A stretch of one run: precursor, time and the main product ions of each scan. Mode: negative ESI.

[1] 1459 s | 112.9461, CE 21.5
<pre>
68.9942,100
</pre>

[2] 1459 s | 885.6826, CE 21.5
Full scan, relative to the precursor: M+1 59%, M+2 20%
<pre>
62.0094,80
64.9981,79
70.9324,70
73.9055,78
464.5552,100
752.7151,87
</pre>

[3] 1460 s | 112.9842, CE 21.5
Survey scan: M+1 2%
<pre>
68.9942,100
112.9842,10
</pre>

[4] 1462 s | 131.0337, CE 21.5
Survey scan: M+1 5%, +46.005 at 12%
<pre>
70.8825,25
87.0436,100
113.9250,44
131.0338,36
</pre>

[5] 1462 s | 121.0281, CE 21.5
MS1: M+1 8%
<pre>
61.6130,3
65.5382,3
71.2255,14
93.5131,3
121.0281,100
</pre>

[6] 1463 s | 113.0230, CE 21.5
<pre>
68.9942,100
</pre>

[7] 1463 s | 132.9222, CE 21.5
<pre>
100.9322,6
115.9193,100
116.9193,7
132.9220,22
</pre>

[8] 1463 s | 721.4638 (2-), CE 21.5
<pre>
151.9237,3
152.9946,6
277.2172,65
278.2204,6
279.2014,4
279.2328,100
280.2352,8
413.2094,30
414.2108,9
415.2265,24
590.3466,4
591.3527,6
721.4621,10
1163.7008,14
1164.6956,6
1165.7074,6
</pre>

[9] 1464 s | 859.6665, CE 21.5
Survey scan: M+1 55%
<pre>
71.2258,100
79.0552,21
114.6963,21
213.5269,25
521.2307,23
</pre>

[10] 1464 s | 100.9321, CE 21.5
<pre>
99.9243,40
100.9245,42
100.9321,100
100.9440,14
101.0229,4
</pre>

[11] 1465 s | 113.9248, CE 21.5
<pre>
59.0487,5
68.9942,100
69.9976,80
70.9339,17
97.9295,4
113.9249,39
</pre>

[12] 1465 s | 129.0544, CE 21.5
<pre>
70.5705,25
71.2231,100
76.6761,24
85.0280,59
101.0234,32
121.6649,21
125.7875,20
129.0546,29
</pre>

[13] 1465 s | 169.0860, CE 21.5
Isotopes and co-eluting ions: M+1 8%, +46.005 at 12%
<pre>
50.0588,6
71.0487,9
97.9407,6
125.0595,10
125.0957,100
169.0860,42
</pre>

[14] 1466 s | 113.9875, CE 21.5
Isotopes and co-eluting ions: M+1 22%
<pre>
59.0488,4
68.9942,100
69.9976,88
97.9300,4
113.9875,19
</pre>

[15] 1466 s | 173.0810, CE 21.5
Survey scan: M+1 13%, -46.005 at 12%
<pre>
59.0124,9
111.0801,50
129.0904,7
173.0811,100
</pre>

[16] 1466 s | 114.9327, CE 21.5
<pre>
68.9942,55
70.0174,57
74.9032,5
97.9297,7
99.9243,42
114.9326,100
</pre>

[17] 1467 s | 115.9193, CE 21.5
<pre>
99.9243,11
115.9193,100
</pre>

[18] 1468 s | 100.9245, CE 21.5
<pre>
96.0078,3
100.9245,100
</pre>

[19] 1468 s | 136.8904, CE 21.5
<pre>
70.0364,32
93.0330,11
93.0444,6
136.8905,100
</pre>

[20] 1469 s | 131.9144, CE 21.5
<pre>
57.0767,3
99.9244,16
100.9322,6
115.9193,100
</pre>

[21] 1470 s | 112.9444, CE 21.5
<pre>
68.9942,100
</pre>

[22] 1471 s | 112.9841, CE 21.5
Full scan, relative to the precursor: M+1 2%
<pre>
68.9942,100
112.9842,10
</pre>

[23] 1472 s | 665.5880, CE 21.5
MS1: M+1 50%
<pre>
73.9516,1
73.9562,6
621.5982,6
665.5878,100
</pre>

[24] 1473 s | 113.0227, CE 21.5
<pre>
68.9942,100
</pre>

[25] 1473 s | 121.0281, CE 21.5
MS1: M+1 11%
<pre>
65.4770,3
69.6417,12
69.6460,26
78.4962,3
97.2661,5
101.3111,3
121.0281,100
</pre>

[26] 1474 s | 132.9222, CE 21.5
<pre>
100.9320,5
115.9193,100
116.9194,5
132.9221,20
</pre>

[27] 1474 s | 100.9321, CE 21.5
<pre>
93.9726,1
100.9321,100
</pre>

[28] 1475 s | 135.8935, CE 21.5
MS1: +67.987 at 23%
<pre>
63.4415,4
68.9904,100
97.2636,7
97.2694,4
97.6435,4
101.7988,3
130.0472,3
135.8934,42
</pre>

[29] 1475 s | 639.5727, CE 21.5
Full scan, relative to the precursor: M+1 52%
<pre>
71.0653,5
291.3460,6
428.3851,5
458.5580,5
506.5152,5
595.5855,10
639.5729,100
</pre>

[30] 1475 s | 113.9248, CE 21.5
<pre>
59.0487,3
68.9942,100
69.9976,95
97.9299,7
113.9249,62
</pre>

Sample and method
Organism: Solanum lycopersicum
Instrument: Thermo Q Exactive Plus Orbitrap
Method: C30 reversed phase, negative mode
Material: roots
Treatment: control (no waterlogging)
Strain: Moneymaker
Extract: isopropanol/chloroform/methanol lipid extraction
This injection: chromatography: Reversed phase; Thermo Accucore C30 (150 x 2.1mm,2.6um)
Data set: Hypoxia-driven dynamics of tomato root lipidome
